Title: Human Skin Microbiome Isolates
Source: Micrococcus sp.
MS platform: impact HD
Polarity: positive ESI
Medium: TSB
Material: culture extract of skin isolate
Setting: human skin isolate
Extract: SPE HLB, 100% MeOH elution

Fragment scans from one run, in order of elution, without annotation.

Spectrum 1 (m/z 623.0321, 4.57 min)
269.9231 0.054
287.9334 0.055
289.9300 0.078
290.9150 0.048
291.9258 0.053
329.9473 0.047
331.9433 0.147
333.9375 0.047
351.9502 0.088
353.9472 0.049
393.9631 0.236
395.9600 0.048
413.9701 0.165
415.9657 0.144
455.9821 0.210
457.9774 0.070
475.9891 0.247
477.9847 0.389
540.0039 1.000
541.0057 0.094
558.0148 0.340
623.0317 0.857

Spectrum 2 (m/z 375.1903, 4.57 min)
154.9919 0.043
179.0311 0.071
195.0632 0.031
211.0599 0.170
212.0631 0.029
287.0969 0.028
302.1201 0.065
319.1245 0.112
343.1625 0.568
344.1659 0.157
345.1625 0.036
358.1864 0.930
359.1894 0.253
360.1874 0.058
375.1901 1.000

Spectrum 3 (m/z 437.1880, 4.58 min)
110.0413 0.020
303.1108 0.042
358.1854 0.045
375.1902 0.080
397.1725 0.642
398.1759 0.138
399.1717 0.020
415.1849 0.129
416.1862 0.038
421.1794 0.019
437.1866 1.000

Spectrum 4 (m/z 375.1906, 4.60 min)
154.9919 0.047
179.0311 0.116
194.0555 0.030
195.0632 0.079
211.0598 0.193
212.0643 0.030
287.0970 0.047
302.1217 0.085
319.1248 0.114
343.1627 0.783
344.1662 0.216
345.1630 0.042
358.1870 1.000
359.1900 0.307
360.1872 0.062
375.1904 0.915

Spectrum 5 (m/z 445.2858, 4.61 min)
72.0454 0.302
73.0489 0.033
120.0512 0.034
129.0744 0.050
132.0760 0.040
148.9879 0.056
186.1277 1.000
187.1308 0.196
191.0034 0.034
214.1255 0.150
247.0689 0.035
369.1869 0.031

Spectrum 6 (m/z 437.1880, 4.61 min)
70.0294 0.069
102.0243 0.049
110.0432 0.046
116.0420 0.042
120.0536 0.075
129.0756 0.113
130.9754 0.043
136.0504 0.053
148.9871 0.050
169.1115 0.039
187.0026 0.047
189.1470 0.041
229.1372 0.067
263.1226 0.047
375.1913 0.101
376.1950 0.040
397.1729 1.000
398.1751 0.159
399.1728 0.055
415.1847 0.157
416.1893 0.053
437.1873 0.388

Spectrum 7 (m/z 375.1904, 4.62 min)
154.9920 0.045
179.0309 0.089
195.0629 0.056
211.0595 0.192
212.0638 0.035
287.0972 0.042
302.1211 0.078
319.1242 0.117
343.1625 0.660
344.1655 0.191
345.1627 0.042
358.1866 1.000
359.1898 0.298
360.1862 0.053
375.1899 0.942

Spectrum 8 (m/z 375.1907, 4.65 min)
130.9740 0.062
138.9937 0.037
148.9871 0.062
154.9922 0.049
179.0316 0.115
194.0554 0.030
195.0623 0.051
211.0602 0.199
212.0646 0.033
287.0982 0.031
302.1212 0.101
319.1241 0.135
343.1635 0.910
344.1661 0.229
345.1638 0.082
358.1863 1.000
359.1897 0.252
360.1843 0.055
375.1900 0.919

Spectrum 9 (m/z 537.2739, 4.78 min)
70.0296 0.070
84.0464 0.050
86.0639 0.055
102.0257 0.058
115.0604 0.053
120.0521 0.076
129.0750 0.089
136.0480 0.055
148.9853 0.061
169.1123 0.131
226.1362 0.108
263.1217 0.116
405.1606 0.070
423.1677 0.092
443.1726 0.172
444.1724 0.049
461.1828 1.000
462.1857 0.198
463.1822 0.128
479.1946 0.370
480.1994 0.091
535.3091 0.061

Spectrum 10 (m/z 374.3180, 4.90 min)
130.9763 0.082
148.9879 0.123
167.0001 0.050
223.0312 0.031
255.2165 1.000
256.2210 0.175

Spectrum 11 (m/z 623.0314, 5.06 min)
125.9640 0.055
269.9220 0.054
289.9305 0.081
290.9162 0.051
291.9250 0.042
329.9476 0.051
331.9432 0.134
333.9386 0.048
351.9500 0.109
353.9458 0.048
373.9544 0.048
393.9626 0.243
413.9698 0.155
415.9652 0.137
455.9826 0.210
457.9796 0.059
475.9892 0.233
477.9849 0.385
540.0038 1.000
541.0071 0.104
558.0139 0.331
623.0311 0.783

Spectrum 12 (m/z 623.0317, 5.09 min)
269.9221 0.055
287.9345 0.049
289.9298 0.083
290.9130 0.049
291.9257 0.048
329.9464 0.047
331.9435 0.142
351.9504 0.094
353.9455 0.060
373.9573 0.044
393.9630 0.251
395.9596 0.046
413.9696 0.156
415.9659 0.139
455.9827 0.218
457.9774 0.070
475.9891 0.236
477.9843 0.402
540.0032 1.000
541.0061 0.086
558.0146 0.350
623.0314 0.741

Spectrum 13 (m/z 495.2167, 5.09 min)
105.0033 0.623
106.0045 0.056
130.9753 0.103
148.9880 0.055
211.0593 0.204
212.0661 0.046
373.1742 0.050
374.1771 0.047
439.1510 0.123
440.1532 0.071
475.2027 0.041
478.2090 0.061
493.3492 0.054
495.2181 1.000

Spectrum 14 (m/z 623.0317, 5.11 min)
269.9222 0.066
287.9346 0.057
289.9296 0.084
290.9147 0.052
291.9260 0.044
329.9474 0.041
331.9438 0.140
351.9510 0.097
353.9474 0.054
373.9564 0.048
393.9634 0.270
395.9588 0.045
413.9709 0.167
415.9664 0.145
455.9831 0.217
457.9788 0.078
475.9895 0.254
477.9854 0.386
540.0042 1.000
541.0053 0.095
558.0149 0.330
623.0322 0.779

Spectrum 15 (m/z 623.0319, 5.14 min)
269.9225 0.049
287.9350 0.050
289.9316 0.079
290.9146 0.058
291.9269 0.046
329.9485 0.038
331.9431 0.145
351.9492 0.103
353.9461 0.052
373.9560 0.052
393.9636 0.246
395.9596 0.051
413.9699 0.159
415.9659 0.140
455.9821 0.218
457.9797 0.076
475.9902 0.243
477.9854 0.408
540.0040 1.000
541.0075 0.100
558.0147 0.340
623.0322 0.769

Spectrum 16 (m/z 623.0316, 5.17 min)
125.9641 0.059
269.9225 0.049
287.9338 0.054
289.9307 0.082
291.9250 0.049
329.9473 0.050
331.9432 0.141
333.9401 0.047
351.9505 0.098
353.9449 0.055
373.9567 0.051
393.9637 0.279
413.9699 0.184
415.9658 0.148
455.9830 0.241
457.9794 0.070
475.9892 0.262
477.9850 0.386
540.0038 1.000
541.0056 0.097
558.0154 0.366
623.0317 0.766

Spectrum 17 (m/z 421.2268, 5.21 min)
98.9434 0.126
100.9590 0.093
112.9619 0.361
129.0775 0.097
130.9738 0.858
146.9578 0.110
148.9881 1.000
149.9920 0.097
167.0006 0.207
204.9572 0.096
205.0185 0.117
211.1232 0.180
267.9212 0.087
321.1389 0.096
415.9685 0.101
419.1799 0.103
421.2295 0.168

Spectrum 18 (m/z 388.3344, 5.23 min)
88.0436 0.131
114.0622 0.078
130.9756 0.159
132.0751 0.798
133.0750 0.052
150.0880 0.044
223.0418 0.059
225.0229 0.047
283.2505 1.000
284.2526 0.249
303.1101 0.056
388.3350 0.144

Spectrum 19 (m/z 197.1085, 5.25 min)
70.0294 0.423
72.0458 0.198
91.0202 0.056
98.0285 0.311
100.0452 0.161
109.0607 0.056
111.9970 0.058
121.0490 0.075
124.0847 0.314
141.1152 0.092
149.0827 0.063
153.0382 0.101
154.0493 1.000
169.1101 0.201
180.0798 0.083
195.0932 0.112
197.1085 0.233

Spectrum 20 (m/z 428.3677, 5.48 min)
148.9874 0.044
309.2664 1.000
310.2709 0.201
311.2716 0.075
428.3689 0.061

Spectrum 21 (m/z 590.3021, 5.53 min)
244.0698 0.037
311.2821 1.000
312.2867 0.273
510.3398 0.057

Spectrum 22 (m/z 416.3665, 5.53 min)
85.0665 0.042
283.2495 0.391
284.2511 0.089
285.2639 0.040
297.2653 1.000
298.2696 0.236
299.2710 0.050
416.3700 0.053

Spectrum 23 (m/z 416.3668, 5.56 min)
109.0718 0.054
283.2487 1.000
284.2517 0.174
297.2678 0.545
298.2682 0.260
299.2715 0.052
416.3682 0.096

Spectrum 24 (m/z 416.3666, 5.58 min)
83.0499 0.053
130.9781 0.074
166.9524 0.055
283.2496 0.772
284.2528 0.271
297.2663 1.000
298.2699 0.194
299.2732 0.081
416.3675 0.174

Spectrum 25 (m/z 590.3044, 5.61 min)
244.0687 0.065
311.2822 1.000
312.2856 0.378
510.3430 0.098

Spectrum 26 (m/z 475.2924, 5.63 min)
251.0309 1.000
252.0345 0.161
307.0975 0.766
308.1003 0.217
309.1057 0.031
363.1622 0.640
364.1661 0.175
419.2289 0.031
473.3383 0.045

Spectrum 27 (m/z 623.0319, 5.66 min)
269.9225 0.041
287.9339 0.043
289.9311 0.075
290.9144 0.042
291.9261 0.049
331.9432 0.131
351.9512 0.091
353.9475 0.049
373.9562 0.039
393.9629 0.231
395.9586 0.038
413.9699 0.144
415.9657 0.127
455.9825 0.191
457.9783 0.073
475.9896 0.225
477.9851 0.397
478.9865 0.040
540.0038 1.000
541.0054 0.082
558.0151 0.304
623.0320 0.790

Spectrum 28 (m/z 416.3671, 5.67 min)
88.0427 0.030
114.0627 0.075
132.0758 0.713
133.0787 0.071
150.0877 0.080
251.0318 0.208
252.0353 0.033
283.2493 0.103
297.2627 0.039
307.0974 0.109
311.2827 1.000
312.2865 0.222
416.3676 0.156

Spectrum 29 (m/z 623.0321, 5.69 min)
125.9643 0.045
269.9223 0.055
289.9303 0.085
291.9253 0.046
311.9370 0.051
331.9436 0.146
333.9402 0.044
351.9510 0.093
353.9468 0.049
373.9556 0.054
393.9630 0.231
395.9583 0.054
413.9698 0.166
415.9659 0.157
455.9826 0.213
457.9789 0.066
475.9904 0.219
477.9851 0.415
540.0039 1.000
541.0056 0.090
558.0143 0.335
623.0316 0.814

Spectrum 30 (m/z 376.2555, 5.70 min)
86.0271 0.139
91.0219 0.060
98.0299 0.036
117.0400 0.236
119.0572 0.699
120.0605 0.069
131.0587 0.178
145.0760 1.000
146.0811 0.110
159.0930 0.411
160.0979 0.068
171.0957 0.038
185.1096 0.038
376.2509 0.081

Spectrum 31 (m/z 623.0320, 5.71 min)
125.9641 0.045
269.9243 0.042
287.9352 0.042
289.9293 0.064
291.9252 0.042
331.9432 0.118
351.9510 0.084
353.9458 0.058
373.9555 0.041
391.9673 0.040
393.9635 0.244
395.9599 0.040
413.9707 0.130
415.9650 0.150
455.9828 0.197
457.9814 0.054
475.9890 0.226
477.9850 0.377
540.0035 1.000
541.0054 0.084
558.0145 0.320
623.0322 0.829

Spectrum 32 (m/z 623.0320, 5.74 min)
269.9223 0.043
287.9345 0.042
289.9297 0.084
290.9141 0.047
291.9279 0.045
331.9431 0.141
333.9391 0.047
351.9507 0.098
353.9453 0.044
373.9571 0.049
393.9629 0.230
395.9581 0.050
413.9713 0.152
415.9653 0.143
455.9826 0.217
457.9780 0.064
475.9895 0.251
477.9842 0.407
540.0034 1.000
541.0070 0.099
558.0145 0.365
623.0308 0.762

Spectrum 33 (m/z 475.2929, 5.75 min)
251.0310 1.000
252.0349 0.154
307.0966 0.884
308.1008 0.230
363.1631 0.556
364.1652 0.140

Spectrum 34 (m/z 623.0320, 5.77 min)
269.9229 0.041
289.9290 0.074
290.9167 0.041
311.9374 0.039
329.9486 0.040
331.9427 0.124
349.9559 0.043
351.9504 0.093
353.9461 0.043
373.9566 0.039
393.9628 0.245
395.9586 0.050
413.9707 0.146
415.9651 0.124
455.9842 0.194
457.9800 0.073
475.9889 0.234
477.9847 0.431
540.0036 1.000
541.0069 0.091
558.0152 0.321
623.0311 0.794

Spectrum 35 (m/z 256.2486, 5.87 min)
74.0235 0.033
85.0693 0.032
88.0429 0.124
102.0609 0.165
116.0778 0.055
130.0952 0.023
186.1634 0.027
256.2484 1.000

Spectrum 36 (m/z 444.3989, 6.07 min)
129.0763 0.076
299.2435 0.074
311.2828 1.000
312.2867 0.276
325.3004 0.111
369.3380 0.055
444.4054 0.080

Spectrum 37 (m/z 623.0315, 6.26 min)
125.9641 0.047
269.9223 0.055
287.9347 0.055
289.9305 0.087
290.9141 0.047
329.9479 0.050
331.9432 0.146
333.9391 0.050
351.9506 0.106
353.9452 0.067
373.9564 0.047
393.9630 0.247
413.9698 0.175
415.9670 0.153
455.9827 0.229
457.9786 0.082
475.9896 0.244
477.9860 0.397
540.0039 1.000
541.0059 0.098
558.0154 0.350
623.0319 0.716

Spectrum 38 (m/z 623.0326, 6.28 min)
125.9639 0.042
269.9229 0.059
287.9337 0.047
289.9301 0.073
290.9149 0.051
291.9267 0.051
329.9469 0.048
331.9435 0.147
351.9528 0.111
353.9472 0.050
373.9564 0.053
393.9633 0.265
413.9706 0.161
415.9657 0.158
455.9828 0.208
457.9782 0.084
475.9891 0.276
477.9852 0.411
540.0034 1.000
541.0076 0.107
558.0151 0.339
623.0319 0.767

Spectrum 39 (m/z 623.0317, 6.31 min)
269.9233 0.048
287.9350 0.040
289.9302 0.081
290.9142 0.058
291.9260 0.040
311.9367 0.040
329.9469 0.050
331.9441 0.132
351.9503 0.098
353.9473 0.046
373.9555 0.051
393.9635 0.257
413.9699 0.163
415.9656 0.149
455.9819 0.209
457.9771 0.076
475.9899 0.233
477.9854 0.374
540.0039 1.000
541.0064 0.095
558.0142 0.334
623.0319 0.777

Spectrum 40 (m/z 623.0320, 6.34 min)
269.9223 0.059
287.9344 0.044
289.9310 0.078
290.9146 0.052
291.9269 0.051
331.9436 0.153
333.9402 0.043
351.9506 0.089
353.9465 0.050
373.9559 0.045
393.9633 0.231
395.9603 0.042
413.9701 0.168
415.9658 0.141
455.9829 0.194
457.9803 0.067
475.9890 0.230
477.9850 0.381
540.0036 1.000
541.0065 0.091
558.0157 0.327
623.0318 0.833

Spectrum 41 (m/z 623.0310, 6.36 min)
125.9642 0.049
269.9240 0.060
287.9339 0.048
289.9297 0.086
291.9267 0.048
331.9433 0.147
333.9392 0.045
351.9507 0.090
353.9471 0.054
373.9565 0.045
393.9634 0.258
395.9583 0.050
413.9712 0.149
415.9668 0.142
455.9825 0.215
457.9798 0.071
475.9902 0.237
477.9856 0.410
540.0042 1.000
541.0059 0.097
558.0160 0.362
623.0323 0.755

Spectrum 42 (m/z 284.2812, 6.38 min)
71.0492 0.033
85.0668 0.026
88.0408 0.053
102.0613 0.123
116.0782 0.031
284.2809 1.000

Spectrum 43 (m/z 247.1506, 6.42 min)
93.0392 0.032
103.0233 0.046
107.0299 0.083
120.0526 0.216
124.0592 1.000
125.0617 0.095
148.0608 0.276
153.0412 0.050
154.0493 0.185
165.0927 0.079
172.0924 0.033
189.0922 0.032

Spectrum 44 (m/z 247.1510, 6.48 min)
70.0303 0.052
83.0284 0.035
98.0278 0.039
107.0311 0.070
120.0518 0.162
124.0590 1.000
125.0618 0.058
148.0627 0.281
154.0488 0.108
165.0899 0.066
189.0934 0.037

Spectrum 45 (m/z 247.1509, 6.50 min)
83.0263 0.064
107.0297 0.049
120.0520 0.209
124.0596 1.000
125.0602 0.053
148.0630 0.257
149.0631 0.035
153.0408 0.030
154.0484 0.054
165.0909 0.120
189.0902 0.036

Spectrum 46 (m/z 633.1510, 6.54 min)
223.0468 0.167
224.0474 0.096
225.0430 0.104
226.0252 0.083
227.0222 0.050
281.0370 0.055
283.0344 0.052
284.9976 0.089
285.9995 0.090
286.9939 0.144
299.0486 0.163
300.0487 0.087
301.0495 0.164
355.0608 0.195
356.0605 0.158
357.0584 0.227
358.0613 0.075
359.0171 0.060
360.0207 0.063
361.0184 0.137
373.0897 0.084
633.1492 1.000

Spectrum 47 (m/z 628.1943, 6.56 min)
73.0112 0.086
167.0326 0.085
223.0460 0.460
224.0452 0.116
225.0255 0.400
266.9843 0.165
281.0372 0.166
284.9968 0.411
285.9988 0.153
286.9968 0.094
299.0494 0.533
300.0497 0.189
301.0471 0.101
355.0605 1.000
356.0606 0.409
357.0594 0.190
359.0203 0.323
360.0201 0.118
371.0921 0.180
372.0941 0.086
429.0796 0.086
625.0371 0.092

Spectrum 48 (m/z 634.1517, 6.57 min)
223.0453 0.057
224.0464 0.087
225.0273 0.075
225.0437 0.085
226.0248 0.061
227.0237 0.050
284.9919 0.040
285.9959 0.065
286.9924 0.069
287.9956 0.040
299.0518 0.116
300.0553 0.044
301.0486 0.157
303.0407 0.044
355.0597 0.135
356.0577 0.107
357.0558 0.215
358.0557 0.094
359.0576 0.089
361.0183 0.057
362.0219 0.052
634.1497 1.000

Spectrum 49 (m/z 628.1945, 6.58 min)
73.0110 0.124
167.0329 0.089
223.0462 0.645
224.0458 0.168
225.0265 0.394
226.0243 0.113
266.9844 0.131
281.0387 0.182
284.9963 0.607
285.9957 0.156
299.0497 0.626
300.0501 0.179
301.0468 0.102
303.0080 0.080
341.0059 0.099
355.0610 1.000
356.0609 0.482
357.0586 0.258
359.0186 0.226
360.0233 0.102
371.0903 0.117
373.0753 0.069

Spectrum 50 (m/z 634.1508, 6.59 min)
73.0109 0.058
223.0471 0.086
224.0476 0.067
225.0266 0.236
226.0234 0.076
268.9778 0.052
284.9983 0.066
286.9946 0.168
299.0490 0.128
300.0477 0.080
301.0492 0.161
302.0487 0.095
343.0207 0.057
355.0591 0.141
356.0666 0.148
357.0638 0.166
358.0596 0.222
359.0531 0.063
372.0861 0.077
374.0884 0.053
631.4433 0.092
634.1507 1.000

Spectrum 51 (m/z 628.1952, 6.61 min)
73.0117 0.170
149.0195 0.087
167.0328 0.124
223.0455 0.648
224.0476 0.109
225.0263 0.364
266.9873 0.160
281.0381 0.090
284.9956 0.568
285.9968 0.108
286.9957 0.096
299.0493 0.654
300.0519 0.264
341.0067 0.131
355.0600 1.000
356.0612 0.450
357.0583 0.250
359.0198 0.268
360.0188 0.139
371.0905 0.149
372.0925 0.072
625.0328 0.140

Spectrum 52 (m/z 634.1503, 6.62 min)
167.0305 0.087
183.1282 0.107
223.0530 0.095
224.0488 0.122
225.0369 0.109
227.0210 0.147
283.0372 0.123
284.9890 0.089
285.9940 0.118
287.9935 0.180
288.9947 0.119
299.0510 0.167
301.0472 0.167
356.0621 0.140
357.0646 0.204
358.0547 0.180
359.0584 0.126
634.1509 1.000

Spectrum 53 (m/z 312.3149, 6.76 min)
95.0530 0.061
102.0605 0.141
116.0773 0.051
312.3143 1.000

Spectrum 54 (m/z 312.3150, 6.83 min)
102.0613 0.105
130.0959 0.058
200.1806 0.046
256.2423 0.071
312.3148 1.000

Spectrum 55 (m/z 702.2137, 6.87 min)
149.0218 0.069
167.0337 0.075
223.0463 0.327
225.0243 0.185
266.9839 0.077
281.0386 0.094
284.9957 0.285
285.9941 0.078
297.0681 0.096
299.0491 0.453
300.0506 0.102
341.0083 0.084
355.0603 1.000
356.0603 0.327
357.0580 0.211
359.0190 0.460
360.0173 0.144
361.0181 0.077
371.0928 0.205
373.0766 0.090
429.0816 0.208
430.0816 0.120

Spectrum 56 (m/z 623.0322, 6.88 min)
269.9229 0.048
287.9344 0.048
289.9312 0.063
290.9146 0.054
291.9262 0.048
331.9437 0.123
333.9387 0.050
351.9508 0.095
353.9473 0.055
373.9567 0.047
393.9632 0.249
395.9587 0.051
413.9711 0.160
415.9655 0.153
455.9827 0.219
457.9799 0.062
475.9897 0.218
477.9852 0.436
540.0038 1.000
541.0060 0.089
558.0156 0.333
623.0318 0.834

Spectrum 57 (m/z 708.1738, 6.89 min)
223.0444 0.057
225.0352 0.050
226.0242 0.049
227.0251 0.040
282.0408 0.042
285.9986 0.042
286.9937 0.058
299.0515 0.113
300.0492 0.079
301.0459 0.076
355.0610 0.091
356.0601 0.108
357.0606 0.136
358.0599 0.099
359.0175 0.040
359.0551 0.040
360.0215 0.071
361.0180 0.103
432.0869 0.048
551.3267 0.044
607.3895 0.052
708.1720 1.000

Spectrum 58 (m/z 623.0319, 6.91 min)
269.9229 0.052
287.9353 0.051
289.9309 0.082
291.9259 0.045
311.9359 0.046
331.9433 0.135
333.9377 0.056
351.9497 0.099
353.9455 0.046
373.9564 0.046
393.9631 0.266
395.9579 0.047
413.9708 0.159
415.9665 0.141
455.9835 0.212
457.9789 0.072
475.9885 0.242
477.9850 0.399
540.0042 1.000
541.0060 0.093
558.0146 0.347
623.0317 0.767

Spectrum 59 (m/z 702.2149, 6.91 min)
73.0118 0.086
167.0320 0.098
223.0459 0.392
224.0471 0.121
225.0257 0.187
266.9841 0.108
281.0370 0.127
284.9970 0.341
285.9973 0.103
297.0691 0.106
299.0493 0.549
300.0504 0.130
301.0496 0.090
341.0075 0.143
355.0595 1.000
356.0618 0.392
357.0598 0.190
359.0198 0.477
360.0210 0.150
371.0919 0.218
429.0829 0.221
430.0839 0.101

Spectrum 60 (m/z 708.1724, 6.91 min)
73.0111 0.033
223.0473 0.043
224.0477 0.050
225.0377 0.051
284.9950 0.053
286.9950 0.072
299.0483 0.055
301.0464 0.072
302.0461 0.046
355.0574 0.091
356.0603 0.099
357.0591 0.203
358.0575 0.137
360.0186 0.071
361.0186 0.093
362.0181 0.051
374.0917 0.032
375.0744 0.031
431.0776 0.037
495.2662 0.048
607.3878 0.047
708.1718 1.000

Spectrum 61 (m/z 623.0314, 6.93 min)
125.9633 0.042
269.9222 0.042
287.9362 0.046
289.9296 0.076
290.9131 0.042
331.9423 0.122
349.9555 0.041
351.9502 0.084
353.9460 0.042
373.9564 0.042
393.9633 0.250
395.9584 0.059
413.9695 0.146
415.9657 0.124
455.9822 0.208
457.9789 0.067
475.9904 0.224
477.9847 0.383
540.0034 1.000
541.0071 0.094
558.0153 0.339
623.0314 0.826

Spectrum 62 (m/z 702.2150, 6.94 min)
149.0200 0.126
167.0336 0.103
223.0464 0.392
224.0464 0.122
225.0253 0.182
266.9853 0.105
281.0357 0.109
284.9969 0.338
297.0687 0.103
299.0492 0.500
300.0510 0.156
301.0473 0.090
341.0070 0.109
355.0605 1.000
356.0608 0.350
357.0584 0.215
359.0192 0.476
360.0182 0.164
361.0176 0.103
371.0933 0.227
429.0816 0.219
430.0830 0.113

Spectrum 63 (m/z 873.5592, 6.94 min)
347.0919 0.007
631.3297 0.024
632.3359 0.008
633.3455 0.006
645.3525 0.033
646.3658 0.006
707.1717 0.020
873.5597 1.000
